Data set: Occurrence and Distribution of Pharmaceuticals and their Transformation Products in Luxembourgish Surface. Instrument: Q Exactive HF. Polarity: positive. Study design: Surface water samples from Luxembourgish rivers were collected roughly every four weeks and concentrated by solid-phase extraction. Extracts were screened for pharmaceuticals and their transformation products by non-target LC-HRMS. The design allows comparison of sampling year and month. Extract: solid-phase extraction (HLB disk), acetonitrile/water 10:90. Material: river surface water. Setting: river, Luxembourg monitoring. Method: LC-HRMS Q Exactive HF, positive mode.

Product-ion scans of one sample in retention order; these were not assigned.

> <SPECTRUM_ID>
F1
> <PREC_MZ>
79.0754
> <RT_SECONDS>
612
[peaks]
#1 61.0108   344
#2 62.0187   88
#3 62.9901   35
#4 63.9979   999

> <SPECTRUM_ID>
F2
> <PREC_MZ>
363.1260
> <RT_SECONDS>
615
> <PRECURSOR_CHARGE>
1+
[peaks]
#1 101.0599   6
#2 194.9769   5
#3 245.0921   34
#4 263.1027   24
#5 305.1207   100
#6 363.1262   999

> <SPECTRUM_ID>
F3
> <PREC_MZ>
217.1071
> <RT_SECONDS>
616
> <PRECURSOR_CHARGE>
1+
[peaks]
#1 55.0546   39
#2 83.0492   72
#3 83.0857   63
#4 85.0649   55
#5 89.0235   39
#6 101.0599   50
#7 111.0442   236
#8 127.0754   52
#9 129.0546   84
#10 155.0704   999
#11 173.0810   235
#12 189.0912   42
#13 199.0962   56
#14 217.1062   774

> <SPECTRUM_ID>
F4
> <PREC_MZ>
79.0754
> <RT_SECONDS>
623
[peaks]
#1 61.0108   344
#2 62.0187   86
#3 62.9901   38
#4 63.9979   999

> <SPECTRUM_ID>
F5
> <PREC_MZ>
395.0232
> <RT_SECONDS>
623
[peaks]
#1 144.9977   636
#2 155.0122   715
#3 168.9976   193
#4 180.9979   124
#5 183.0137   124
#6 194.9771   619
#7 196.9927   229
#8 208.9927   586
#9 211.0083   193
#10 227.0032   323
#11 266.9761   999
#12 280.9917   400
#13 290.9760   167
#14 377.1783   159

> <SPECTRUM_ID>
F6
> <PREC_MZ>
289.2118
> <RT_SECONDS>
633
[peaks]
#1 69.0337   42
#2 86.0966   253
#3 87.1000   113
#4 139.0756   27
#5 143.0706   313
#6 144.0738   304
#7 156.1022   33
#8 157.0092   21
#9 182.1178   32
#10 183.1019   71
#11 200.1284   999
#12 204.0998   690
#13 289.2121   185

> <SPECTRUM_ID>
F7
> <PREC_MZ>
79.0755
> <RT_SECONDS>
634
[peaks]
#1 61.0109   335
#2 62.0187   87
#3 62.9901   35
#4 63.9979   999

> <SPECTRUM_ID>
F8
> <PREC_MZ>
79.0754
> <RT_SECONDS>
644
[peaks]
#1 61.0108   343
#2 62.0187   85
#3 62.9901   34
#4 63.9979   999

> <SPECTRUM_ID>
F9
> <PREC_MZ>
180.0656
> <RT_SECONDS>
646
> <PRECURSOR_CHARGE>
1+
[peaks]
#1 67.0544   105
#2 108.0445   29
#3 110.0602   47
#4 122.0602   46
#5 126.0163   42
#6 134.0602   35
#7 136.0759   18
#8 138.0551   33
#9 148.0395   15
#10 150.0552   24
#11 152.0318   18
#12 152.0708   134
#13 162.0553   26
#14 180.0639   999

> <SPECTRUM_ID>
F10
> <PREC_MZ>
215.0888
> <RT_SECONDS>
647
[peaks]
#1 83.0605   12
#2 104.0496   11
#3 105.0530   11
#4 107.0493   17
#5 151.0215   263
#6 155.0703   13
#7 167.0164   63
#8 169.0320   195
#9 169.1015   13
#10 179.0162   15
#11 187.0754   12
#12 187.1122   17
#13 197.0273   15
#14 215.0895   999

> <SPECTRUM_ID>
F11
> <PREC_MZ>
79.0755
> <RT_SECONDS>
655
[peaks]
#1 61.0109   340
#2 62.0187   83
#3 62.9901   34
#4 63.9979   999

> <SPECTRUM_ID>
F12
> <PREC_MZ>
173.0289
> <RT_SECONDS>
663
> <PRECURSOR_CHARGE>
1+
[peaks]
#1 111.0442   45
#2 116.9663   57
#3 130.9820   91
#4 144.9976   94
#5 155.0704   45
#6 156.9978   57
#7 159.0133   999
#8 173.0290   104

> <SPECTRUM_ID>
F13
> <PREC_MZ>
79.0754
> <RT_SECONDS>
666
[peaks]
#1 61.0108   345
#2 62.0187   87
#3 62.9901   35
#4 63.9979   999

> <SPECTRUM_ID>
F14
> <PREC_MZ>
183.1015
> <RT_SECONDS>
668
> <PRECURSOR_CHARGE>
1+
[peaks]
#1 95.0856   208
#2 99.0442   400
#3 109.0649   162
#4 109.1014   175
#5 123.0806   623
#6 124.0758   296
#7 137.0599   250
#8 137.0963   520
#9 147.0917   183
#10 155.1068   160
#11 165.0548   174
#12 165.0913   491
#13 166.0865   178
#14 183.1018   999

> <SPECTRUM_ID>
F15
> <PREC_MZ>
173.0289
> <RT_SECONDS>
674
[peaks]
#1 101.0599   21
#2 111.0442   47
#3 116.9663   54
#4 130.9820   87
#5 144.9977   94
#6 155.0705   49
#7 156.9977   55
#8 159.0133   999
#9 173.0290   114

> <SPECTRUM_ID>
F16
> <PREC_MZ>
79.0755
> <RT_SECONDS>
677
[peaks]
#1 61.0108   363
#2 62.0187   84
#3 62.9901   36
#4 63.9979   999

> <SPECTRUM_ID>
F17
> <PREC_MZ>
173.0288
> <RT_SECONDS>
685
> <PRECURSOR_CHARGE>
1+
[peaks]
#1 95.0493   28
#2 101.0599   28
#3 111.0442   63
#4 113.0154   198
#5 116.9663   58
#6 129.0547   24
#7 130.9820   94
#8 141.0103   566
#9 144.9976   90
#10 155.0704   65
#11 156.9977   61
#12 159.0133   999
#13 173.0291   99

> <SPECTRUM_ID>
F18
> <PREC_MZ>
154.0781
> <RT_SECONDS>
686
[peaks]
#1 91.0543   40
#2 118.0653   674
#3 119.0731   999

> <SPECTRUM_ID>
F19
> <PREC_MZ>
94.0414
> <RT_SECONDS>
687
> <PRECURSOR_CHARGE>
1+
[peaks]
#1 55.0181   7
#2 65.0388   23
#3 66.0466   192
#4 92.0578   5
#5 94.0415   999

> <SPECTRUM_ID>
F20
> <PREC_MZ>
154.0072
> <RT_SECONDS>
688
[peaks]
#1 91.0543   40
#2 118.0652   683
#3 119.0730   999

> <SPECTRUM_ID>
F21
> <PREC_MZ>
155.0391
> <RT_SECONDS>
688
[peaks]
#1 91.0543   24
#2 92.0577   36
#3 119.0686   684
#4 120.0763   999
#5 127.0310   30

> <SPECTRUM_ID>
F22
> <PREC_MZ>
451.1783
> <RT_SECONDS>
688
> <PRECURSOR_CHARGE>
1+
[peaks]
#1 154.0421   7
#2 393.1735   158
#3 393.2091   16
#4 405.1736   6
#5 451.1798   999

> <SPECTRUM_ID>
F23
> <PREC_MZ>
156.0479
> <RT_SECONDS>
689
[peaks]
#1 91.0543   40
#2 118.0653   694
#3 119.0730   999

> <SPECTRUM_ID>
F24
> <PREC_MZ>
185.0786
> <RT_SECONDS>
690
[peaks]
#1 83.0856   23
#2 91.0543   32
#3 115.0125   168
#4 125.0598   35
#5 126.0915   110
#6 129.0281   172
#7 139.0125   999
#8 143.0074   782
#9 143.0856   25
#10 157.0231   278
#11 157.1012   39
#12 167.0074   296
#13 167.0705   51
#14 185.0793   148

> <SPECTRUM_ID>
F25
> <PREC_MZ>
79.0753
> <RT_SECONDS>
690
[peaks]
#1 61.0108   350
#2 62.0187   83
#3 62.9901   37
#4 63.9979   999

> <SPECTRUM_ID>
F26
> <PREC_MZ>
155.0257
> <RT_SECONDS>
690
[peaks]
#1 91.0543   26
#2 92.0576   35
#3 119.0686   692
#4 120.0763   999
#5 127.0310   32

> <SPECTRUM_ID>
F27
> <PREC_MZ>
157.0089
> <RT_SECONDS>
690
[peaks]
#1 91.0543   27
#2 92.0577   35
#3 119.0686   701
#4 120.0764   999
#5 129.0280   30
#6 157.0098   784

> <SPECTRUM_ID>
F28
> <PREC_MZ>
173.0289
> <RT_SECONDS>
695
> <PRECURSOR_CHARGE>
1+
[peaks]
#1 101.0599   23
#2 111.0442   51
#3 113.0154   23
#4 116.9663   57
#5 130.9820   90
#6 141.0103   63
#7 144.9977   91
#8 155.0704   54
#9 156.9977   57
#10 159.0133   999
#11 173.0291   102

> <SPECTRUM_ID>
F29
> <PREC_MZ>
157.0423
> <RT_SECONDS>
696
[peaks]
#1 92.0577   9
#2 97.0650   19
#3 111.0807   25
#4 113.0421   22
#5 119.0355   26
#6 119.0687   223
#7 120.0765   321
#8 125.0600   11
#9 129.0701   44
#10 137.0460   15
#11 139.0213   12
#12 139.0756   18
#13 142.0780   45
#14 157.0424   999

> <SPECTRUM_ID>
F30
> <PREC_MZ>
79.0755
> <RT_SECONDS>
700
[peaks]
#1 61.0108   349
#2 62.0187   83
#3 62.9901   35
#4 63.9979   999

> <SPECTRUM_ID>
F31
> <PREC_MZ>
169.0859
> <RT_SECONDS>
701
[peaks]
#1 81.0700   150
#2 95.0857   185
#3 99.0442   87
#4 104.9636   261
#5 105.0700   107
#6 109.0650   572
#7 118.9792   166
#8 122.9741   127
#9 123.0442   96
#10 123.0806   564
#11 136.9897   192
#12 141.0911   81
#13 151.0756   377
#14 169.0860   999

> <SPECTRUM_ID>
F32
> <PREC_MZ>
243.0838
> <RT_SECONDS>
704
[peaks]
#1 171.0629   123
#2 180.0632   999
#3 197.0898   278
#4 243.0837   408

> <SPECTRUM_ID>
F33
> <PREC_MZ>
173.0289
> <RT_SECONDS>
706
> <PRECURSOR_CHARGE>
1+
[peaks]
#1 83.0493   20
#2 101.0599   34
#3 111.0442   75
#4 116.9663   53
#5 129.0547   28
#6 130.9820   94
#7 144.9977   96
#8 155.0705   74
#9 156.9978   57
#10 159.0133   999
#11 173.0292   105

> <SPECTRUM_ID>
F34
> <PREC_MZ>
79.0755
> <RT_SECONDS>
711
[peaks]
#1 61.0109   344
#2 62.0187   82
#3 62.9901   35
#4 63.9979   999

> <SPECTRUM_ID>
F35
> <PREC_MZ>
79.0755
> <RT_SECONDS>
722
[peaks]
#1 61.0109   342
#2 62.0187   85
#3 62.9901   36
#4 63.9979   999

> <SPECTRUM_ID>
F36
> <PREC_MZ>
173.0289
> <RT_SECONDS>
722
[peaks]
#1 55.0545   21
#2 83.0493   43
#3 101.0599   62
#4 111.0443   172
#5 116.9664   52
#6 129.0548   56
#7 130.9820   86
#8 131.0857   22
#9 144.9977   96
#10 145.1014   43
#11 155.0705   162
#12 156.9978   57
#13 159.0134   999
#14 173.0293   106

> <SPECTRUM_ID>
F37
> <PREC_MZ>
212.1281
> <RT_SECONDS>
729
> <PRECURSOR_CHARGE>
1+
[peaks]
#1 81.0700   74
#2 93.0700   89
#3 94.0653   105
#4 119.0606   98
#5 121.1014   256
#6 131.0858   171
#7 149.0964   999
#8 152.0710   108
#9 166.0865   109
#10 167.1069   398
#11 194.0812   139
#12 194.1177   130
#13 195.1018   146
#14 212.1285   338

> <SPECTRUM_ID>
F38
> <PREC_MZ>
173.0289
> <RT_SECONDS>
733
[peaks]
#1 83.0493   21
#2 101.0599   34
#3 111.0442   74
#4 116.9663   55
#5 127.0948   56
#6 129.0548   27
#7 130.9820   88
#8 144.9977   95
#9 145.1014   23
#10 155.0705   71
#11 156.9978   55
#12 159.0133   999
#13 173.0291   125

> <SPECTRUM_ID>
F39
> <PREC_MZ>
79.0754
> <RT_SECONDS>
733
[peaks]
#1 61.0108   343
#2 62.0187   83
#3 62.9901   38
#4 63.9979   999

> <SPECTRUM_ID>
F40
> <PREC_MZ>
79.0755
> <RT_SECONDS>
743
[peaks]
#1 61.0108   347
#2 62.0187   83
#3 62.9901   36
#4 63.9979   999

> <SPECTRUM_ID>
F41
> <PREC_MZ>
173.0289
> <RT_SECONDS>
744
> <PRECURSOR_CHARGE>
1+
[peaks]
#1 83.0492   23
#2 101.0599   36
#3 111.0442   77
#4 116.9663   54
#5 129.0548   30
#6 130.9820   96
#7 144.9976   91
#8 145.1013   26
#9 155.0704   82
#10 156.9977   60
#11 159.0133   999
#12 173.0291   136

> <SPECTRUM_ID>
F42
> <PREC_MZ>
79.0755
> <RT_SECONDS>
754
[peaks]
#1 61.0109   353
#2 62.0187   84
#3 62.9901   36
#4 63.9979   999

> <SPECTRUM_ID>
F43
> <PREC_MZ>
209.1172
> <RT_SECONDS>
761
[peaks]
#1 107.0857   141
#2 117.0700   104
#3 121.0650   127
#4 121.1013   186
#5 135.0806   834
#6 135.1168   100
#7 145.1014   132
#8 149.0601   96
#9 149.0963   348
#10 163.0756   246
#11 163.1120   454
#12 191.0706   146
#13 191.1070   337
#14 209.1174   999

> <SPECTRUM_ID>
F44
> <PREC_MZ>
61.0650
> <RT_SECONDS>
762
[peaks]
#1 61.0109   110
#2 61.0399   423
#3 61.0650   999
#4 61.0843   185

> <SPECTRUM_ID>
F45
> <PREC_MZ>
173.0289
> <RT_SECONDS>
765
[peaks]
#1 55.0545   98
#2 83.0492   170
#3 89.0234   38
#4 101.0598   279
#5 111.0441   644
#6 116.9662   55
#7 127.0754   49
#8 129.0547   228
#9 130.9819   96
#10 144.9976   89
#11 155.0703   643
#12 156.9976   56
#13 159.0132   999
#14 173.0293   129

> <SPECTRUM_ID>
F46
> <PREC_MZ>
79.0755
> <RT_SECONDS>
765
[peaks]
#1 61.0108   347
#2 62.0187   82
#3 62.9901   36
#4 63.9979   999

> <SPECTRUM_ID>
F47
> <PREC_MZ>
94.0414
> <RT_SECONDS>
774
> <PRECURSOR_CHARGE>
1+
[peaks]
#1 65.0387   22
#2 66.0466   182
#3 67.0543   6
#4 92.0577   20
#5 94.0415   999

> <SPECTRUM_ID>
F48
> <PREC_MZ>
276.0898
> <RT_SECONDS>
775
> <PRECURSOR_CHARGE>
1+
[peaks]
#1 161.0963   465
#2 164.1073   121
#3 172.0269   111
#4 174.0059   154
#5 176.0217   111
#6 230.0809   125
#7 230.1158   149
#8 244.0480   135
#9 244.0854   131
#10 258.0748   142
#11 258.1115   320
#12 258.1472   112
#13 262.0585   999
#14 276.0881   238

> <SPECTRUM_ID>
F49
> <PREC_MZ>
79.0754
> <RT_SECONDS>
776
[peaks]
#1 61.0108   346
#2 62.0187   85
#3 62.9901   35
#4 63.9979   999

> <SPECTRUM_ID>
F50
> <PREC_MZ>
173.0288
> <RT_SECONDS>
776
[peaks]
#1 55.0545   58
#2 83.0492   101
#3 101.0599   166
#4 111.0442   398
#5 116.9663   54
#6 127.0755   29
#7 129.0547   146
#8 130.9819   79
#9 144.9976   89
#10 145.1013   32
#11 155.0704   389
#12 156.9977   62
#13 159.0133   999
#14 173.0291   140

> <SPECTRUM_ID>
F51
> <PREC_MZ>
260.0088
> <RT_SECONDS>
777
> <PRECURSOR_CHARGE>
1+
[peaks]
#1 155.0857   117
#2 200.1154   6
#3 214.0860   8
#4 228.2323   9
#5 232.0969   6
#6 232.1333   5
#7 242.0800   12
#8 242.1177   8
#9 260.0094   999

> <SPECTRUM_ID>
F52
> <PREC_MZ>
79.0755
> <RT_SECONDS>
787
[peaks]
#1 61.0109   347
#2 62.0187   83
#3 62.9901   38
#4 63.9979   999

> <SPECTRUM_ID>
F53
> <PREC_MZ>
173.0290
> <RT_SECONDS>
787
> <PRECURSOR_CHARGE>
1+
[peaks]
#1 55.0545   42
#2 83.0493   73
#3 101.0599   121
#4 111.0443   283
#5 116.9663   53
#6 129.0548   100
#7 130.9820   93
#8 144.9977   95
#9 145.0651   30
#10 145.1014   50
#11 155.0705   286
#12 156.9978   59
#13 159.0134   999
#14 173.0292   136

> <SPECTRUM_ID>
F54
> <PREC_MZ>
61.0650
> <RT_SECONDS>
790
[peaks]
#1 61.0109   89
#2 61.0399   349
#3 61.0651   999
#4 61.0844   149

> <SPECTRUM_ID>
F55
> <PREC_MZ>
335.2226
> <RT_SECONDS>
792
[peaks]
#1 103.0393   602
#2 127.0755   416
#3 166.0866   445
#4 194.0817   668
#5 215.1071   433
#6 229.1227   802
#7 243.1386   669
#8 247.1328   443
#9 257.1172   599
#10 271.1321   999
#11 275.1274   537
#12 289.1421   881
#13 299.1264   415
#14 317.1353   959

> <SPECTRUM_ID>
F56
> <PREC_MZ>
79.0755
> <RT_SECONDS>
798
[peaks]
#1 61.0109   343
#2 62.0187   80
#3 62.9901   36
#4 63.9979   999

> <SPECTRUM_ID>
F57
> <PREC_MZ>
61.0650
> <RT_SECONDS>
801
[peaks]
#1 61.0109   91
#2 61.0399   317
#3 61.0651   999
#4 61.0844   164

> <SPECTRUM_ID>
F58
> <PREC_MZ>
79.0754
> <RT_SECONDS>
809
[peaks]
#1 61.0108   346
#2 62.0187   84
#3 62.9901   37
#4 63.9979   999

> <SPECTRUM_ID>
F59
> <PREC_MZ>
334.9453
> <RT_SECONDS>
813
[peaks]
#1 187.1121   70
#2 201.1272   72
#3 215.1070   75
#4 229.1226   121
#5 243.1385   117
#6 247.1328   73
#7 257.1174   83
#8 271.1324   158
#9 275.1265   100
#10 289.1426   163
#11 299.1263   123
#12 299.1638   70
#13 317.1356   193
#14 334.9457   999

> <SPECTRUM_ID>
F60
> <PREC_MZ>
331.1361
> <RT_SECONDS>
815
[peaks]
#1 143.1183   13
#2 198.1494   21
#3 228.1962   55
#4 242.1753   185
#5 243.1382   12
#6 259.1155   98
#7 267.1381   15
#8 271.1324   16
#9 273.1310   87
#10 285.1486   23
#11 295.1324   10
#12 313.1045   12
#13 313.1421   22
#14 331.1363   999

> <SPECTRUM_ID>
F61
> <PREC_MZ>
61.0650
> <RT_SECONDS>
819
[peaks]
#1 61.0109   77
#2 61.0399   319
#3 61.0650   999
#4 61.0844   143

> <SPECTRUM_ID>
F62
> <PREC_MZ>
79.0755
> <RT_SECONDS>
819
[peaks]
#1 61.0109   350
#2 62.0187   82
#3 62.9901   35
#4 63.9979   999

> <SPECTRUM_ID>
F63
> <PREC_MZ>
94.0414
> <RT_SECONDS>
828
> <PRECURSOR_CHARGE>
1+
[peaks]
#1 53.0389   8
#2 65.0388   24
#3 66.0466   177
#4 92.0578   21
#5 94.0415   999

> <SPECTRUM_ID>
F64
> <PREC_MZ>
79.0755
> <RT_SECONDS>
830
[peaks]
#1 61.0108   343
#2 62.0187   85
#3 62.9901   39
#4 63.9979   999

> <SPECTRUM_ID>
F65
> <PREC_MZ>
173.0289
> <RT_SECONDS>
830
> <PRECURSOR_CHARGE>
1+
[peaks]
#1 55.0545   37
#2 83.0492   67
#3 101.0599   109
#4 111.0442   260
#5 116.9663   55
#6 129.0547   97
#7 130.9820   89
#8 131.0856   43
#9 144.9976   97
#10 145.1013   64
#11 155.0704   268
#12 156.9977   57
#13 159.0133   999
#14 173.0292   157

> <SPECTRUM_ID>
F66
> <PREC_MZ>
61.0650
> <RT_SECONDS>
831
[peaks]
#1 61.0109   68
#2 61.0399   294
#3 61.0650   999
#4 61.0844   126

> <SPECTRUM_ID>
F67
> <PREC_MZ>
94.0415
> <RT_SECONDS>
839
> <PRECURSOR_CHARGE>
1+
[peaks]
#1 55.0182   6
#2 65.0388   23
#3 66.0466   180
#4 92.0578   12
#5 94.0415   999

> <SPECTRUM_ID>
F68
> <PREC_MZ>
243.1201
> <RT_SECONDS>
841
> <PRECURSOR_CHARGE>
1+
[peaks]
#1 105.0336   21
#2 180.0633   774
#3 197.0897   220
#4 197.1324   24
#5 215.1069   23
#6 225.0927   22
#7 225.1278   19
#8 243.1206   999

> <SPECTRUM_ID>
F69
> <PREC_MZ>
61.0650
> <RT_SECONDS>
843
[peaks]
#1 61.0109   78
#2 61.0399   316
#3 61.0650   999
#4 61.0873   8

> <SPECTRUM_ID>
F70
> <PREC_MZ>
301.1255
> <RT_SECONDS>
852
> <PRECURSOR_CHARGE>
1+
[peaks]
#1 148.0760   26
#2 213.1275   13
#3 226.0742   13
#4 227.1184   24
#5 229.1051   247
#6 241.0976   74
#7 241.1214   17
#8 241.1590   11
#9 255.1134   208
#10 255.1357   27
#11 283.1109   29
#12 283.1329   30
#13 283.1689   18
#14 301.1261   999

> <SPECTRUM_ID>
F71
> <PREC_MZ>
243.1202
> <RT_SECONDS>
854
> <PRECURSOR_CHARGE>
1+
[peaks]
#1 105.0337   17
#2 180.0633   642
#3 183.1171   17
#4 197.0897   166
#5 197.1327   26
#6 215.1072   25
#7 225.0927   17
#8 243.1206   999

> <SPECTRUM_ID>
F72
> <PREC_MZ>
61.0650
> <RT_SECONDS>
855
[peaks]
#1 61.0110   64
#2 61.0399   294
#3 61.0651   999
#4 61.0872   6

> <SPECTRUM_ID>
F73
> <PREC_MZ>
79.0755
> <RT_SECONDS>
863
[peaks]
#1 61.0108   351
#2 62.0187   83
#3 62.9901   37
#4 63.9979   999

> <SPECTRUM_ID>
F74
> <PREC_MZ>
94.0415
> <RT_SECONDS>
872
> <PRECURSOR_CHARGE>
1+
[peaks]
#1 53.0389   8
#2 65.0388   26
#3 66.0466   177
#4 92.0578   23
#5 94.0415   999

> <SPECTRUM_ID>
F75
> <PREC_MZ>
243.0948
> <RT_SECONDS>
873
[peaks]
#1 105.0337   24
#2 173.0965   21
#3 180.0633   999
#4 183.1171   25
#5 197.0897   267
#6 197.1329   40
#7 215.1072   32
#8 215.1434   25
#9 225.0934   37
#10 225.1275   28

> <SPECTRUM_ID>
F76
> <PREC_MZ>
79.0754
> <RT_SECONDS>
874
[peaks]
#1 61.0109   348
#2 62.0187   84
#3 62.9901   38
#4 63.9979   999

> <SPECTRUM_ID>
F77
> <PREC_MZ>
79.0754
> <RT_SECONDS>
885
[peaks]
#1 61.0109   339
#2 62.0187   83
#3 62.9901   35
#4 63.9979   999

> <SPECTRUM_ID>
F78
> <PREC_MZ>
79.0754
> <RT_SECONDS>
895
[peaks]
#1 61.0109   344
#2 62.0187   84
#3 62.9901   33
#4 63.9979   999

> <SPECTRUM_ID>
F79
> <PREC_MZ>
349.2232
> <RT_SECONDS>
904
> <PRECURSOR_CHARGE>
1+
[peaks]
#1 120.0560   535
#2 121.1014   811
#3 135.1170   480
#4 149.0964   925
#5 163.1117   910
#6 245.1650   516
#7 271.1333   529
#8 285.1486   742
#9 285.1852   581
#10 300.1714   906
#11 303.1580   773
#12 313.1801   501
#13 331.1538   999
#14 331.1901   753

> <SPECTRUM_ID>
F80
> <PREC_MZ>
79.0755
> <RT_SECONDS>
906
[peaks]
#1 61.0109   344
#2 62.0187   85
#3 62.9901   35
#4 63.9979   999

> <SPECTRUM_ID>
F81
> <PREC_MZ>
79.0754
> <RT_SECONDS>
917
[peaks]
#1 61.0109   343
#2 62.0187   85
#3 62.9901   34
#4 63.9979   999

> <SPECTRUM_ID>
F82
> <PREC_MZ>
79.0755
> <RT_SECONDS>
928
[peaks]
#1 61.0108   346
#2 62.0187   83
#3 62.9901   36
#4 63.9979   999

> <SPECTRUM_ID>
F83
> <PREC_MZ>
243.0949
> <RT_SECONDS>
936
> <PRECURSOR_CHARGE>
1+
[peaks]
#1 105.0337   32
#2 169.1013   35
#3 171.1171   26
#4 180.0634   999
#5 183.0808   31
#6 183.1171   44
#7 187.1122   28
#8 197.0895   267
#9 197.1327   59
#10 201.1276   29
#11 215.1071   59
#12 215.1435   31
#13 225.0921   37
#14 225.1279   43

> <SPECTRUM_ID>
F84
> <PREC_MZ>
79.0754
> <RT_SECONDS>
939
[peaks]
#1 61.0108   353
#2 62.0187   82
#3 62.9901   35
#4 63.9979   999

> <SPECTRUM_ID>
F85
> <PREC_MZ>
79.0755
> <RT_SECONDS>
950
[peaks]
#1 61.0108   346
#2 62.0186   83
#3 62.9901   36
#4 63.9979   999

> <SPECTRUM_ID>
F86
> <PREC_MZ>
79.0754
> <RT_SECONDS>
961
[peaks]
#1 61.0108   338
#2 62.0187   84
#3 62.9901   38
#4 63.9979   999

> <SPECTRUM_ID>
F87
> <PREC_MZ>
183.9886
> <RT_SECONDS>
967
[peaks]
#1 165.9782   999
#2 183.9888   779

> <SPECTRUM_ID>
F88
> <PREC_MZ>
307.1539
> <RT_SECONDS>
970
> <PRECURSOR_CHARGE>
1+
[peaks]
#1 95.0857   83
#2 123.0806   123
#3 151.0756   999
#4 189.1276   252
#5 207.1382   411
#6 215.1436   92
#7 229.1227   116
#8 243.1381   111
#9 243.1748   100
#10 261.1483   128
#11 261.1850   110
#12 289.1420   151
#13 289.1797   168
#14 307.1520   731

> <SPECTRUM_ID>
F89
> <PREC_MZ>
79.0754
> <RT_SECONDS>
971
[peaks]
#1 61.0108   347
#2 62.0186   86
#3 62.9901   35
#4 63.9979   999

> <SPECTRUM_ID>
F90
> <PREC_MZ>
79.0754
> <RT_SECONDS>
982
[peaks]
#1 61.0109   348
#2 62.0187   84
#3 62.9901   35
#4 63.9979   999

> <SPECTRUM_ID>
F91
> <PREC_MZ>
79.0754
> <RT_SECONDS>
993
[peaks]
#1 61.0109   345
#2 62.0187   87
#3 62.9901   37
#4 63.9979   999
